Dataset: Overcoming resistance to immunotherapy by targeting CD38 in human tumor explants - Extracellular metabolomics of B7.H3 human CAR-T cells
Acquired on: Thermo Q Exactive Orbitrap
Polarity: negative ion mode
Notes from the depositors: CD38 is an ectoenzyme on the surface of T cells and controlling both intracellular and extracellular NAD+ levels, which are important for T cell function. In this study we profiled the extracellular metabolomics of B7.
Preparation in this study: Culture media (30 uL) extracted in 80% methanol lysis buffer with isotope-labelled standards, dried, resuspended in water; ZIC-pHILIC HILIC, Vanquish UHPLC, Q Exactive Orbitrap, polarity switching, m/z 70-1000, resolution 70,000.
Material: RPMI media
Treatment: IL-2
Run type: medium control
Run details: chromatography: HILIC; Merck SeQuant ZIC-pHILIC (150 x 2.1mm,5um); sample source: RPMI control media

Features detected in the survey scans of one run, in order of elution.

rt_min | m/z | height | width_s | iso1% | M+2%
15.49 | 234.913 | 2.4e5 | 38 | - | -
15.49 | 414.875 | 2.2e5 | 116 | - | -
15.49 | 335.902 | 1.9e5 | 123 | - | -
15.65 | 407.902 | 2.4e5 | 124 | - | -
15.67 | 135.945 | 1.3e6 | 53 | 4 | 39
15.69 | 258.920 | 8.8e5 | 169 | - | -
15.69 | 280.902 | 1.9e5 | 168 | - | -
15.73 | 100.985 | 9.5e5 | 13 | - | -
15.77 | 406.902 | 1.1e6 | 134 | - | -
15.78 | 170.997 | 3.2e5 | 163 | - | -
15.80 | 135.945 | 1.2e6 | 19 | - | -
15.84 | 474.842 | 2.6e5 | 116 | - | -
15.92 | 298.913 | 4.3e5 | 173 | - | -
15.92 | 358.880 | 2.0e5 | 148 | - | -
15.94 | 328.925 | 5.5e5 | 165 | 18 | -
15.94 | 250.947 | 3.8e5 | 178 | - | -
15.96 | 220.936 | 2.4e5 | 177 | - | -
15.98 | 484.879 | 4.9e5 | 124 | - | -
16.00 | 411.089 | 3.1e5 | 142 | - | -
16.04 | 276.931 | 4.2e5 | 181 | - | -
16.04 | 467.141 | 2.7e5 | 150 | - | -
16.10 | 135.945 | 1.1e6 | 39 | - | -
16.12 | 76.970 | 9.3e5 | 31 | - | -
16.12 | 94.993 | 4.9e5 | 27 | - | -
16.14 | 314.886 | 2.5e5 | 164 | - | -
16.48 | 320.895 | 3.3e5 | 173 | - | -
16.52 | 270.007 | 4.5e5 | 18 | 12 | -
16.52 | 172.970 | 4.0e5 | 192 | - | -
16.70 | 94.993 | 5.4e5 | 6 | - | -
16.97 | 94.993 | 5.7e5 | 14 | - | -
17.03 | 100.985 | 1.5e6 | 78 | - | -
17.03 | 235.953 | 2.3e5 | 43 | - | -
17.11 | 116.959 | 1.9e5 | 193 | - | -
17.15 | 313.930 | 3.9e5 | 35 | - | -
17.17 | 94.993 | 6.2e5 | 13 | - | -
17.17 | 154.959 | 2.6e5 | 184 | - | -
17.25 | 254.919 | 2.3e5 | 112 | - | -
17.37 | 416.841 | 2.9e5 | 14 | - | -
17.41 | 80.012 | 1.7e6 | 5 | - | -
17.47 | 204.913 | 3.0e5 | 82 | - | -
17.47 | 178.934 | 2.0e5 | 71 | - | -
17.49 | 244.905 | 4.5e5 | 66 | - | -
17.49 | 266.928 | 3.7e5 | 17 | - | -
17.49 | 200.957 | 3.2e5 | 12 | - | -
17.51 | 180.958 | 2.1e5 | 8 | - | -
17.51 | 246.929 | 2.1e5 | 7 | - | -
17.53 | 162.951 | 1.2e6 | 14 | - | -
17.55 | 82.974 | 5.4e5 | 7 | - | -
17.55 | 100.982 | 3.3e5 | 7 | - | -
17.55 | 355.872 | 3.3e5 | 7 | - | -
17.56 | 220.918 | 2.6e5 | 5 | - | -
17.56 | 163.994 | 2.6e5 | 5 | - | -
17.56 | 118.009 | 2.1e5 | 7 | - | -
17.58 | 180.926 | 8.8e5 | 31 | - | -
17.58 | 228.914 | 4.5e5 | 10 | - | -
17.60 | 780.762 | 5.5e5 | 6 | - | -
17.60 | 168.961 | 4.1e5 | 9 | - | -
17.62 | 186.972 | 7.0e5 | 25 | - | -
17.62 | 350.869 | 3.1e5 | 25 | - | -
17.62 | 228.837 | 3.0e5 | 8 | - | -
17.64 | 387.878 | 1.0e6 | 23 | - | -
17.64 | 188.956 | 9.7e5 | 34 | - | -
17.64 | 268.938 | 7.1e5 | 15 | - | -
17.64 | 352.861 | 6.9e5 | 24 | - | -
17.64 | 373.884 | 5.8e5 | 23 | - | -
17.64 | 163.015 | 5.7e5 | 29 | - | -
17.66 | 134.973 | 2.0e6 | 31 | - | -
17.66 | 303.908 | 1.6e6 | 18 | - | -
17.66 | 256.926 | 1.6e6 | 26 | - | -
17.66 | 389.876 | 1.4e6 | 25 | - | -
17.66 | 334.879 | 1.0e6 | 29 | - | -
17.66 | 392.854 | 8.5e5 | 29 | - | -
17.66 | 162.969 | 7.8e5 | 16 | - | -
17.66 | 402.883 | 7.5e5 | 26 | - | -
17.66 | 246.897 | 7.2e5 | 22 | - | -
17.66 | 586.817 | 6.5e5 | 9 | - | -
17.66 | 185.975 | 4.7e5 | 32 | - | -
17.66 | 206.944 | 4.0e5 | 11 | - | -
17.68 | 895.704 | 1.6e6 | 15 | - | -
17.68 | 909.035 | 1.3e6 | 16 | - | -
17.68 | 944.692 | 8.7e5 | 13 | - | -
17.68 | 76.198 | 7.6e5 | 22 | - | -
17.68 | 286.890 | 7.5e5 | 25 | - | -
17.68 | 376.887 | 6.9e5 | 23 | - | -
17.68 | 334.868 | 6.8e5 | 9 | - | -
17.68 | 880.714 | 6.7e5 | 15 | - | -
17.70 | 826.731 | 2.4e6 | 22 | - | -
17.70 | 898.207 | 2.0e6 | 21 | - | -
17.70 | 335.397 | 1.8e6 | 8 | - | -
17.70 | 204.970 | 1.6e6 | 33 | - | -
17.70 | 873.715 | 1.6e6 | 15 | - | -
17.70 | 979.343 | 1.5e6 | 15 | - | -
17.70 | 123.971 | 1.3e6 | 6 | - | -
17.70 | 343.896 | 1.2e6 | 9 | - | -
17.70 | 76.200 | 9.0e5 | 19 | - | -
17.70 | 931.358 | 8.5e5 | 16 | - | -
17.70 | 124.971 | 8.1e5 | 32 | - | -
17.70 | 687.280 | 6.7e5 | 17 | - | -
17.70 | 417.861 | 6.5e5 | 22 | - | -
17.70 | 561.317 | 5.7e5 | 11 | - | -
17.70 | 773.249 | 5.5e5 | 16 | - | -
17.70 | 306.921 | 5.3e5 | 9 | - | -
17.70 | 360.892 | 4.9e5 | 26 | - | -
17.70 | 163.016 | 4.7e5 | 8 | - | -
17.70 | 162.905 | 4.3e5 | 9 | - | -
17.70 | 97.525 | 3.7e5 | 9 | - | -
17.72 | 754.419 | 2.1e6 | 18 | - | -
17.72 | 719.096 | 1.9e6 | 9 | - | -
17.72 | 845.727 | 1.8e6 | 11 | - | -
17.72 | 228.940 | 1.7e6 | 26 | - | -
17.72 | 156.955 | 1.6e6 | 21 | - | -
17.72 | 683.776 | 1.6e6 | 19 | 82 | -
17.72 | 931.025 | 1.4e6 | 15 | - | -
17.72 | 917.702 | 1.3e6 | 7 | - | -
17.72 | 183.983 | 1.1e6 | 19 | - | -
17.72 | 79.864 | 1.0e6 | 21 | - | -
17.72 | 70.313 | 9.3e5 | 21 | - | -
17.72 | 73.977 | 7.7e5 | 22 | - | -
17.72 | 82.087 | 7.7e5 | 21 | - | -
17.72 | 547.325 | 7.6e5 | 21 | - | -
17.72 | 347.863 | 7.4e5 | 14 | - | -
17.72 | 482.870 | 6.6e5 | 24 | - | -
17.72 | 70.311 | 6.6e5 | 24 | - | -
17.72 | 222.926 | 5.4e5 | 14 | - | -
17.72 | 417.893 | 4.5e5 | 13 | - | -
17.74 | 270.928 | 2.1e6 | 29 | - | -
17.74 | 162.952 | 2.0e6 | 15 | - | -
17.74 | 749.764 | 2.0e6 | 15 | - | -
17.74 | 400.840 | 1.8e6 | 25 | - | -
17.74 | 648.118 | 1.7e6 | 9 | - | -
17.74 | 790.074 | 1.6e6 | 13 | - | -
17.74 | 334.874 | 1.6e6 | 29 | - | -
17.74 | 813.736 | 1.5e6 | 16 | - | -
17.74 | 661.449 | 1.4e6 | 11 | - | -
17.74 | 855.728 | 1.4e6 | 14 | - | -
17.74 | 416.898 | 1.3e6 | 7 | - | -
17.74 | 73.978 | 1.1e6 | 21 | - | -
17.74 | 590.813 | 1.1e6 | 18 | - | -
17.74 | 972.685 | 1.1e6 | 9 | - | -
17.74 | 697.440 | 1.0e6 | 8 | - | -
17.74 | 739.429 | 1.0e6 | 7 | - | -
17.74 | 803.404 | 1.0e6 | 21 | - | -
17.74 | 724.774 | 9.5e5 | 10 | - | -
17.74 | 384.875 | 9.5e5 | 27 | - | -
17.74 | 951.691 | 9.1e5 | 23 | - | -
17.74 | 354.892 | 8.9e5 | 9 | - | -
17.74 | 919.700 | 8.6e5 | 22 | - | -
17.74 | 103.413 | 8.2e5 | 22 | - | -
17.74 | 833.743 | 7.7e5 | 6 | - | -
17.74 | 103.411 | 7.6e5 | 21 | - | -
17.74 | 782.078 | 7.5e5 | 23 | - | -
17.74 | 705.772 | 7.3e5 | 17 | - | -
17.74 | 378.902 | 6.1e5 | 13 | - | -
17.74 | 886.727 | 6.1e5 | 19 | - | -
17.74 | 100.218 | 4.7e5 | 25 | - | -
17.74 | 620.813 | 3.9e5 | 9 | - | -
17.76 | 124.001 | 2.0e6 | 32 | - | -
17.76 | 951.191 | 1.8e6 | 14 | - | -
17.76 | 803.071 | 1.7e6 | 14 | - | -
17.76 | 334.916 | 1.5e6 | 29 | - | -
17.76 | 817.399 | 1.4e6 | 17 | - | -
17.76 | 754.753 | 1.4e6 | 17 | - | -
17.76 | 334.912 | 1.4e6 | 16 | - | -
17.76 | 944.359 | 1.3e6 | 15 | - | -
17.76 | 205.965 | 1.3e6 | 19 | - | -
17.76 | 271.937 | 1.2e6 | 13 | - | -
17.76 | 692.783 | 1.2e6 | 23 | - | -
17.76 | 190.943 | 1.2e6 | 30 | - | -
17.76 | 667.283 | 1.1e6 | 8 | - | -
17.76 | 82.085 | 6.2e5 | 23 | - | -
17.76 | 85.750 | 5.5e5 | 19 | - | -
17.76 | 85.752 | 5.4e5 | 21 | - | -
17.76 | 91.740 | 4.2e5 | 21 | - | -
17.76 | 99.746 | 3.4e5 | 11 | - | -
17.77 | 189.942 | 2.3e6 | 32 | - | -
17.77 | 190.954 | 1.9e6 | 31 | - | -
17.77 | 860.384 | 1.8e6 | 13 | 88 | -
17.77 | 984.174 | 1.6e6 | 8 | - | -
17.77 | 838.394 | 1.6e6 | 17 | - | -
17.77 | 91.639 | 1.6e6 | 21 | - | -
17.77 | 874.047 | 1.4e6 | 8 | - | -
17.77 | 91.637 | 1.3e6 | 21 | - | -
17.77 | 79.865 | 1.3e6 | 19 | - | -
17.77 | 311.929 | 1.3e6 | 14 | - | -
17.77 | 845.395 | 1.1e6 | 16 | - | -
17.77 | 838.728 | 1.1e6 | 17 | - | -
17.77 | 888.042 | 1.1e6 | 11 | - | -
17.77 | 100.001 | 8.8e5 | 24 | - | -
17.77 | 449.860 | 7.4e5 | 16 | - | -
17.77 | 87.972 | 6.0e5 | 18 | - | -
17.77 | 814.239 | 5.3e5 | 7 | - | -
17.77 | 87.974 | 5.2e5 | 18 | - | -
17.77 | 245.958 | 4.8e5 | 9 | - | -
17.77 | 93.861 | 4.7e5 | 14 | - | -
17.77 | 93.859 | 4.3e5 | 19 | - | -
17.79 | 789.740 | 2.3e6 | 13 | - | -
17.79 | 931.191 | 2.0e6 | 15 | - | -
17.79 | 825.061 | 2.0e6 | 16 | 82 | -
17.79 | 732.427 | 1.5e6 | 16 | - | -
17.79 | 898.707 | 1.5e6 | 17 | - | -
